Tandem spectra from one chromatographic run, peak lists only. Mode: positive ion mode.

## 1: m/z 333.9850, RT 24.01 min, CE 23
data <- data.frame(mass = c(202.0656, 204.0270, 98.7150, 65.6898, 145.3276, 117.5379, 71.2550, 284.6011, 62.7020, 60.6376, 65.3385, 149.4780),
  ab = c(100, 81, 56, 50, 48, 46, 45, 45, 43, 43, 42, 39))

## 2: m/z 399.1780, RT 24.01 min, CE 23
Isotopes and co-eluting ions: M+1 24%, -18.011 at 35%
data <- data.frame(mass = c(399.1779, 211.1534, 234.9185, 298.8130, 118.0997, 67.0053, 249.9397, 203.8672, 246.7774),
  ab = c(100, 3, 3, 3, 3, 2, 2, 2, 2))

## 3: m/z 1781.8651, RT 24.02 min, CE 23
data <- data.frame(mass = c(439.2753, 1093.6754, 1779.3201, 289.2968, 199.3713, 381.5089, 346.4907, 346.1121),
  ab = c(100, 100, 100, 95, 88, 88, 86, 82))

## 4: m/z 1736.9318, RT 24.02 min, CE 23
data <- data.frame(mass = c(466.0837, 638.5932, 294.0292, 235.2536, 990.9309, 709.4987, 368.0738, 162.7532, 857.7847, 195.0926, 659.3785),
  ab = c(100, 91, 87, 87, 84, 83, 81, 77, 77, 77, 74))

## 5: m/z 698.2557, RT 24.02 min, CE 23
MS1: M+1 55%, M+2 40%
data <- data.frame(mass = c(221.0849, 239.0946, 295.1040, 369.1214, 338.1129, 432.0062, 355.0687, 275.1219, 192.8628, 248.8735, 80.9478),
  ab = c(100, 82, 73, 69, 50, 47, 47, 47, 45, 43, 42))

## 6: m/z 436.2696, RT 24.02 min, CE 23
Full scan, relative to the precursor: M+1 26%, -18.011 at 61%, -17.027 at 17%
data <- data.frame(mass = c(220.9688, 211.5707, 79.7119, 178.7107, 87.1944, 63.9686, 61.1797, 64.1103, 54.1933, 197.5566, 69.5860, 189.6524, 54.8352, 181.5277, 180.7213, 261.1518, 104.1842),
  ab = c(100, 95, 94, 92, 92, 90, 88, 88, 87, 86, 85, 85, 82, 82, 81, 80, 79))

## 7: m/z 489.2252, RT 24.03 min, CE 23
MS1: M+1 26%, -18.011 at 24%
data <- data.frame(mass = c(489.2254, 478.7321, 295.8298, 52.9828, 53.9868, 217.9042, 276.8291, 171.8119, 274.0243, 208.0636),
  ab = c(100, 7, 7, 7, 7, 7, 7, 6, 6, 6))

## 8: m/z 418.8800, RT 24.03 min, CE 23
data <- data.frame(mass = c(321.7313, 112.9448, 51.0454, 349.3033, 188.1557),
  ab = c(100, 99, 94, 94, 86))

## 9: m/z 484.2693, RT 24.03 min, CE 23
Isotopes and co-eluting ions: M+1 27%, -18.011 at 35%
data <- data.frame(mass = c(65.9544, 272.9080, 70.9161),
  ab = c(100, 94, 85))

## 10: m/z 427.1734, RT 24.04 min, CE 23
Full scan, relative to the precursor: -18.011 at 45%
data <- data.frame(mass = c(427.1722, 91.9017, 93.0620, 62.0014),
  ab = c(100, 19, 19, 17))

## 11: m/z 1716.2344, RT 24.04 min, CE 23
data <- data.frame(mass = c(1581.2295, 1094.8489, 175.0547, 755.1067, 151.6261, 448.0509, 1098.3866),
  ab = c(100, 94, 86, 79, 77, 76, 72))

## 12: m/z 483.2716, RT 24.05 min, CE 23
data <- data.frame(mass = c(483.2715, 113.9227, 140.0395, 149.1201),
  ab = c(100, 18, 14, 13))

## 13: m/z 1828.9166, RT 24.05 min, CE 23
data <- data.frame(mass = c(233.8682, 746.1447, 562.7777, 285.2537, 175.7096, 256.1179, 247.0424),
  ab = c(100, 95, 95, 91, 90, 83, 74))

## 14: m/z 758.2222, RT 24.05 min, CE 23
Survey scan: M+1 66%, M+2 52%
data <- data.frame(mass = c(299.0617, 429.0885, 415.0358, 503.1060, 359.0287, 355.0705, 239.0955, 281.0521, 221.0845, 167.0556, 295.1035, 149.0449, 341.0184, 225.0430, 107.9665, 338.9724, 154.8928, 306.2256, 91.9659),
  ab = c(100, 62, 49, 46, 34, 32, 24, 19, 19, 12, 12, 10, 9, 7, 6, 5, 5, 5, 5))

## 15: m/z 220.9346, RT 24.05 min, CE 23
data <- data.frame(mass = c(90.9766, 184.1922, 181.2318, 203.0712, 76.0277),
  ab = c(100, 15, 14, 13, 13))

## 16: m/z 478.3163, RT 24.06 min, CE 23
data <- data.frame(mass = c(415.0555, 349.3385, 373.4087, 376.9233, 54.0798, 66.0456, 209.8915, 261.8501),
  ab = c(100, 90, 88, 87, 84, 83, 81, 75))

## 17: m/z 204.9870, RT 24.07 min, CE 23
data <- data.frame(mass = c(204.9867, 88.9784, 96.9412, 159.9886),
  ab = c(100, 11, 11, 10))

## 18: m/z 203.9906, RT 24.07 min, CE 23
data <- data.frame(mass = c(203.9907, 202.0656, 46.9167, 189.0670),
  ab = c(100, 35, 13, 13))

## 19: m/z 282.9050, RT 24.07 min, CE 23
data <- data.frame(mass = c(51.0373, 147.0448, 86.0536),
  ab = c(100, 89, 78))

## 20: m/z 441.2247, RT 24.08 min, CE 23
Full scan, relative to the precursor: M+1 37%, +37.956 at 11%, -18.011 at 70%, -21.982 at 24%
data <- data.frame(mass = c(441.2247, 367.8940, 125.0651, 301.2538, 151.8049, 354.7767, 104.9172, 121.9392, 77.8875, 71.8900, 52.9387),
  ab = c(100, 5, 5, 4, 4, 4, 4, 4, 4, 4, 3))

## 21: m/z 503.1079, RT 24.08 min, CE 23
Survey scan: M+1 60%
data <- data.frame(mass = c(299.0621, 415.0374, 281.0512, 149.0454, 296.9485, 493.1297, 455.4174, 54.9395, 62.9592, 425.4818, 239.0951),
  ab = c(100, 57, 34, 28, 25, 25, 25, 24, 24, 23, 23))

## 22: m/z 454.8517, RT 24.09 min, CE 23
data <- data.frame(mass = c(294.7831, 182.9202, 448.1689, 297.9988, 333.0190, 56.0422),
  ab = c(100, 98, 98, 94, 93, 86))

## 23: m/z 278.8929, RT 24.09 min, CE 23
data <- data.frame(mass = c(177.8701, 140.7274, 165.1721, 116.7313, 70.7565, 66.3301, 77.6276, 116.5905, 58.1130),
  ab = c(100, 96, 94, 90, 89, 87, 86, 84, 82))

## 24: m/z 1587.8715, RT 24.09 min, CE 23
data <- data.frame(mass = c(1283.4617, 285.9820, 180.5701, 344.5811, 1067.5786, 323.5692, 165.9524, 318.2450, 408.1221, 185.0615),
  ab = c(100, 91, 89, 88, 81, 79, 79, 76, 75, 74))

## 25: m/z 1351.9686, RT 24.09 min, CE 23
data <- data.frame(mass = c(202.0888, 1041.4546, 672.4489, 744.3255, 271.0362, 654.9482, 631.3928, 240.7955),
  ab = c(100, 57, 56, 53, 53, 51, 49, 48))

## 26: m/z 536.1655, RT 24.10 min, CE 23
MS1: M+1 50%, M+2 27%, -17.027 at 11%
data <- data.frame(mass = c(299.0613, 503.1074, 415.0367, 281.0510, 432.7081, 191.8611, 470.9094, 103.0251, 174.1899, 172.0475, 222.7572, 107.9281, 101.8666, 298.3442),
  ab = c(100, 74, 59, 55, 40, 40, 39, 39, 36, 36, 35, 35, 34, 32))

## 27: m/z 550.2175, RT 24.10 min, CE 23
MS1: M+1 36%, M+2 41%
data <- data.frame(mass = c(454.9454, 392.3532, 109.8670, 143.9390, 324.2509, 67.0682),
  ab = c(100, 90, 90, 89, 82, 78))

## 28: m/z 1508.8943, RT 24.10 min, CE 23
data <- data.frame(mass = c(879.4640, 497.7861, 172.6020, 176.5911, 477.4572, 205.6910),
  ab = c(100, 96, 91, 89, 86, 82))

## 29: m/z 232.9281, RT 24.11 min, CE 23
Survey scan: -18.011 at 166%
data <- data.frame(mass = c(232.9291, 112.9332, 53.9463, 73.9825),
  ab = c(100, 88, 76, 75))

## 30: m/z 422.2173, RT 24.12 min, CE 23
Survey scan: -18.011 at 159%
data <- data.frame(mass = c(192.0053, 323.0446, 110.1288, 54.0643, 55.0579),
  ab = c(100, 84, 84, 83, 82))

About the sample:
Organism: Homo sapiens
Mass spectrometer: Thermo Orbitrap Exploris 240
Treatment: HCMV infection (TB40/E-GFP)
Strain: HFF-hTERT fibroblasts
Time: 48 hours post infection
Material: cultured fibroblast cells
Run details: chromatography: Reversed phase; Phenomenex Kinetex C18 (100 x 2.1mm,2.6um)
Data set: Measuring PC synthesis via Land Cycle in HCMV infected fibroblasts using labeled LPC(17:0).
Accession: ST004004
